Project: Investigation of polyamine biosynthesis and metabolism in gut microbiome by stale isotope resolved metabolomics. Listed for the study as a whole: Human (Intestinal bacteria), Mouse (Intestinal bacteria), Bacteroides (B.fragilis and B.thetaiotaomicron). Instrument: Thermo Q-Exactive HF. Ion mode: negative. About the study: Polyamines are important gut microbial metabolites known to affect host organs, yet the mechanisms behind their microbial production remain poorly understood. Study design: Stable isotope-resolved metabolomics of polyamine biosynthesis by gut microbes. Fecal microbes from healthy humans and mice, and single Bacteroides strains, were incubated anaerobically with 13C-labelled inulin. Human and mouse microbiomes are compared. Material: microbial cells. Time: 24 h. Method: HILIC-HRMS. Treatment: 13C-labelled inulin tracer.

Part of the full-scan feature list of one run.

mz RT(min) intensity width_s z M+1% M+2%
65.0124 16.88 9.7e5 5 - - -
59.0118 16.88 5.6e5 2 - - -
61.9945 16.90 1.2e6 1 - - -
101.0584 16.92 2.3e6 9 - - -
68.9935 16.92 1.8e6 4 - - -
96.9672 16.92 1.2e6 35 - - -
65.0124 16.92 1.2e6 4 - - -
93.0322 16.92 7.6e5 8 - - -
59.0118 16.92 7.0e5 4 - - -
121.0270 16.92 6.4e5 9 - - -
87.0428 16.92 6.2e5 6 - - -
143.1052 16.92 5.9e5 7 - - -
94.9782 16.92 4.6e5 1 - - -
91.0197 16.98 4.5e6 3 - - -
62.9952 16.98 1.3e6 2 - - -
61.9862 17.01 4.1e6 8 - - -
94.9782 17.01 4.7e5 5 - - -
87.0428 17.01 5.8e5 4 - - -
68.9936 17.02 1.7e6 3 1 1 -
115.0740 17.02 1.5e6 4 - - -
65.0124 17.02 9.7e5 2 - - -
143.1052 17.02 6.2e5 7 - - -
121.0270 17.02 5.8e5 1 - - -
59.0118 17.02 5.6e5 11 1 6 -
65.0124 17.05 9.8e5 5 - - -
91.0197 17.09 4.7e6 12 - - -
61.9862 17.09 3.2e6 2 - - -
68.9936 17.09 1.6e6 4 - - -
84.0068 17.09 6.6e5 4 - - -
87.0428 17.09 5.8e5 5 - - -
93.0322 17.09 5.5e5 6 - - -
121.0270 17.09 4.8e5 6 - - -
68.9936 17.11 1.1e6 3 - - -
60.9786 17.13 6.2e5 2 - - -
115.0740 17.17 1.3e6 6 - - -
62.9952 17.17 1.2e6 1 - - -
121.0270 17.17 5.3e5 5 - - -
59.0118 17.17 4.9e5 4 - - -
101.0585 17.17 1.2e6 3 - - -
91.0197 17.22 3.8e6 3 - - -
68.9936 17.22 1.5e6 6 - - -
65.0124 17.22 9.9e5 9 - - -
84.0068 17.22 6.9e5 9 1 4 -
93.0322 17.22 5.9e5 5 - - -
59.0118 17.22 5.4e5 3 - - -
61.9944 17.23 1.1e6 1 - - -
61.9943 17.24 1.3e6 1 - - -
91.0197 17.27 5.1e6 4 - - -
61.9862 17.27 4.5e6 16 - - -
101.0584 17.27 2.8e6 6 - - -
68.9935 17.27 2.4e6 3 - - -
61.9943 17.27 1.9e6 4 - - -
167.9944 17.27 1.8e6 78 - - -
115.0740 17.27 1.7e6 8 - - -
65.0124 17.27 1.6e6 3 1 4 -
96.9672 17.27 1.5e6 3 - - -
209.9969 17.27 1.2e6 24 1 4 -
87.0428 17.27 9.7e5 3 - - -
93.0322 17.27 8.8e5 3 - - -
88.9857 17.27 8.1e5 15 - - -
59.0118 17.27 7.6e5 3 1 6 -
94.9782 17.27 5.3e5 9 - - -
112.9831 17.27 4.9e5 10 - - -
143.1052 17.34 5.3e5 8 1 13 -
91.0197 17.34 4.5e6 3 1 3 -
68.9935 17.34 1.6e6 3 - - -
121.0270 17.34 6.3e5 8 - - -
61.9946 17.37 1.0e6 1 - - -
65.0124 17.37 1.0e6 4 - - -
91.0197 17.39 3.4e6 6 - - -
115.0740 17.39 1.2e6 3 - - -
61.9946 17.43 1.0e6 1 - - -
65.0124 17.43 9.4e5 4 - - -
84.0068 17.43 6.4e5 11 - - -
59.0118 17.43 5.0e5 2 - - -
59.0118 17.45 5.0e5 2 - - -
68.9935 17.45 1.7e6 2 - - -
115.0740 17.45 1.4e6 3 - - -
65.0124 17.45 7.4e5 1 - - -
93.0322 17.45 6.3e5 3 - - -
121.0270 17.45 5.4e5 7 - - -
61.9862 17.48 4.1e6 9 - - -
101.0584 17.48 2.7e6 6 - - -
68.9935 17.48 2.3e6 2 - - -
115.0740 17.48 1.7e6 4 - - -
96.9672 17.48 1.4e6 7 - - -
65.0124 17.48 1.2e6 1 - - -
87.0428 17.48 8.3e5 8 - - -
121.0270 17.48 6.8e5 6 - - -
59.0118 17.48 6.6e5 1 - - -
143.1052 17.48 6.0e5 12 - - -
100.9832 17.48 5.5e5 3 - - -
90.9690 17.48 4.9e5 6 - - -
93.0322 17.51 5.5e5 2 - - -
61.9945 17.52 9.6e5 2 - - -
68.9936 17.54 1.2e6 2 - - -
91.0197 17.55 4.9e6 4 - - -
61.9947 17.55 9.1e5 1 - - -
59.0118 17.55 5.1e5 5 - - -
61.9862 17.56 3.2e6 2 - - -
